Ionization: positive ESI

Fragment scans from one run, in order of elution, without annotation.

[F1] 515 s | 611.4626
175.1544:76 236.1354:74 269.2256:79 293.1780:76 321.2460:76 423.3611:999 424.3650:79 478.2142:71 519.3185:101 590.3679:81 608.3946:162 609.3738:91 609.4622:150 611.4614:101

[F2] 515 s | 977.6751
215.1370:34 227.2039:83 777.5047:29 891.0702:34 973.5963:48 973.6651:62 974.1146:59 974.6357:30 974.7324:32 975.0934:43 975.6121:56 975.6686:36 975.7310:34 977.6754:999

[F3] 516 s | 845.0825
175.1326:129 184.0761:142 277.1780:101 283.2696:86 309.2824:238 310.3078:97 816.9041:86 841.5387:210 841.6077:288 842.0356:120 842.5997:243 843.0560:170 843.5690:477 845.0855:999

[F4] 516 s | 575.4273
97.0646:95 145.0801:98 154.0443:92 221.2258:104 311.2932:124 317.1721:515 319.1865:717 320.1934:314 490.0012:107 512.3262:115 559.3669:101 572.3919:155 573.4103:826 575.4263:999

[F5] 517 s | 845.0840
99.0460:51 184.0746:51 309.2841:56 459.3164:53 704.4349:51 769.5334:46 836.5659:54 841.5283:139 841.5782:164 842.5938:171 842.6531:121 843.4872:66 843.5771:291 845.0772:999

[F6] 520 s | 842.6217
101.0704:390 184.0759:451 309.2748:999 735.4778:402 756.9301:414 760.0005:670 761.5125:414 784.8388:438 808.5546:426 812.4786:402 839.0634:718 839.5170:584 839.5790:755 840.6333:840

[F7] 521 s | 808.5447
153.0931:354 176.1391:404 184.0751:553 233.1730:432 309.2708:404 804.5636:333 804.9941:461 805.5318:645 805.5685:567 805.6240:291 806.5019:489 806.5616:347 807.0085:347 808.5444:999

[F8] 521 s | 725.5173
159.0840:147 166.1321:140 175.1285:144 283.2581:150 525.2785:144 664.4883:147 721.9537:140 722.4789:363 722.9794:161 723.3517:147 723.4814:907 723.5373:373 723.9772:311 725.5114:999

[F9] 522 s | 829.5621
117.0865:177 214.1377:170 215.1452:157 227.2034:217 283.2539:157 309.2721:160 806.5583:287 825.5033:160 825.5486:150 826.0393:304 826.5798:164 827.5411:364 827.6072:204 829.5552:999

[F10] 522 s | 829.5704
115.0755:175 131.0722:133 175.1307:255 186.1246:223 200.1287:133 233.1688:200 546.4858:129 807.5758:145 825.5419:663 825.8370:294 826.6417:149 827.5380:242 827.5931:233 829.5593:999

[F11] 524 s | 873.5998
283.2616:488 302.2025:170 503.2732:211 504.3182:197 677.4553:193 788.5313:215 869.6160:224 870.0766:461 870.5730:672 871.0690:184 871.5599:372 871.6651:184 872.0868:282 873.6013:999

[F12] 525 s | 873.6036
133.0878:80 309.2808:69 750.8292:78 790.0510:74 867.0809:67 869.5668:167 870.0658:326 870.3207:80 870.4688:67 870.5726:218 870.6319:69 871.1245:141 871.6259:272 873.6002:999

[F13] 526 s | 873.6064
309.2810:163 791.5242:87 832.0474:61 869.4415:61 869.5713:171 869.6442:110 870.0604:82 870.5499:155 870.6300:86 871.0374:71 871.0789:82 871.5665:68 871.6330:148 873.6011:999

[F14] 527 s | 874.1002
199.1342:67 309.2757:136 508.3647:59 790.0269:67 790.5349:70 869.6481:109 870.0527:99 870.5591:85 871.0718:99 871.5272:123 871.5888:184 871.6470:106 872.5930:316 874.1019:999

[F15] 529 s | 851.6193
115.0750:120 117.0917:449 175.1336:266 204.1530:148 233.1769:256 283.2645:191 307.2645:155 309.2807:226 803.0197:120 847.5615:161 848.0576:999 848.5603:370 849.0710:178 849.6078:262

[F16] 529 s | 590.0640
117.0925:138 125.0974:166 142.1009:107 154.1055:104 307.1865:234 310.3122:115 431.2880:132 575.0111:113 587.3738:138 587.4740:118 587.4963:124 587.5473:293 588.5483:166 590.0685:999

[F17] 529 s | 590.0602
117.0933:48 133.0883:54 164.9638:48 203.1820:92 267.2766:45 284.8137:53 412.3684:92 486.3542:59 587.0362:62 587.4268:54 587.5530:448 588.4200:67 588.5471:206 590.0627:999

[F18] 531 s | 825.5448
101.0603:338 175.1374:130 207.1281:208 225.1410:119 283.2607:136 307.2664:144 309.2802:241 738.0051:196 821.5302:180 822.0557:136 822.4220:119 823.5347:282 823.5892:188 825.5519:999

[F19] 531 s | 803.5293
149.1017:153 303.1941:127 307.2654:149 309.2773:610 387.2036:160 729.9491:127 783.5283:149 799.5538:261 800.5167:164 801.0434:171 801.5128:323 801.5659:643 801.6528:240 803.5297:999

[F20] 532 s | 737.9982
177.1044:251 281.0524:593 299.0628:285 307.2713:241 309.2771:406 311.3349:217 323.2625:222 487.3382:236 503.1107:222 735.0059:251 735.5026:463 735.9779:526 736.4803:598 738.0010:999

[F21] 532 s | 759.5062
89.0553:168 263.2442:154 309.2813:172 310.2787:140 323.2544:175 351.2211:140 501.2813:140 740.0179:183 756.0030:154 756.5344:251 757.3391:161 757.5145:415 757.5885:165 759.5046:999

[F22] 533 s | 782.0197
117.0860:97 135.0806:108 283.2531:132 289.2700:103 307.2652:347 309.2834:288 310.2922:110 778.5154:110 778.5724:103 779.0231:182 779.5292:233 779.9952:202 780.5124:575 782.0145:999

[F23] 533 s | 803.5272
227.1215:91 307.2677:206 309.2747:169 420.3672:82 716.4856:102 783.3235:84 799.5315:89 800.5202:111 800.5705:100 800.6090:98 801.5567:249 801.6237:98 802.0086:115 803.5350:999

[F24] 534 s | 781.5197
179.1122:80 197.0796:109 307.2691:93 309.2827:406 361.2306:64 699.4918:78 777.5367:180 777.5866:78 778.5144:62 779.4807:152 779.5375:273 779.5705:185 780.0079:80 781.5220:999

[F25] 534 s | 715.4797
122.0293:119 123.0377:138 268.1656:116 283.2621:148 284.2628:123 292.2221:127 307.2623:141 311.2928:141 380.2454:185 713.4877:572 713.5657:246 713.8721:119 713.9669:203 715.4785:999

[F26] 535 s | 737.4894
121.1115:69 175.1503:86 211.0573:61 265.2015:61 283.2683:112 286.2163:64 307.2605:159 309.2761:231 323.2587:76 650.8730:63 717.4899:68 734.4972:94 735.4944:173 737.4877:999

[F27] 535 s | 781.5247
87.0422:79 205.1376:90 309.2812:351 310.2831:144 311.2992:100 397.2947:100 691.5068:107 694.4774:96 762.5176:84 777.5341:125 777.6052:111 779.0089:127 779.5074:155 781.5145:999

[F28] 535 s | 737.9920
133.0882:87 177.1110:87 307.2623:111 309.2750:176 323.2567:134 405.2118:57 485.2879:90 620.7686:55 718.0040:52 735.0389:53 735.4825:238 735.7108:74 736.4849:260 737.9918:999

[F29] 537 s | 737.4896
279.2162:55 283.2572:77 307.2640:140 309.2819:181 311.3028:69 352.2598:58 367.3622:55 678.4594:70 734.5247:73 735.0072:139 735.4641:121 735.5231:136 735.5762:72 737.4919:999

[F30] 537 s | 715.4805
213.1249:61 217.0957:97 309.2751:261 355.1912:72 375.2433:92 549.4498:61 596.3748:77 695.4819:140 712.4818:61 712.9357:64 713.4787:83 713.5202:162 713.7695:66 715.4779:999
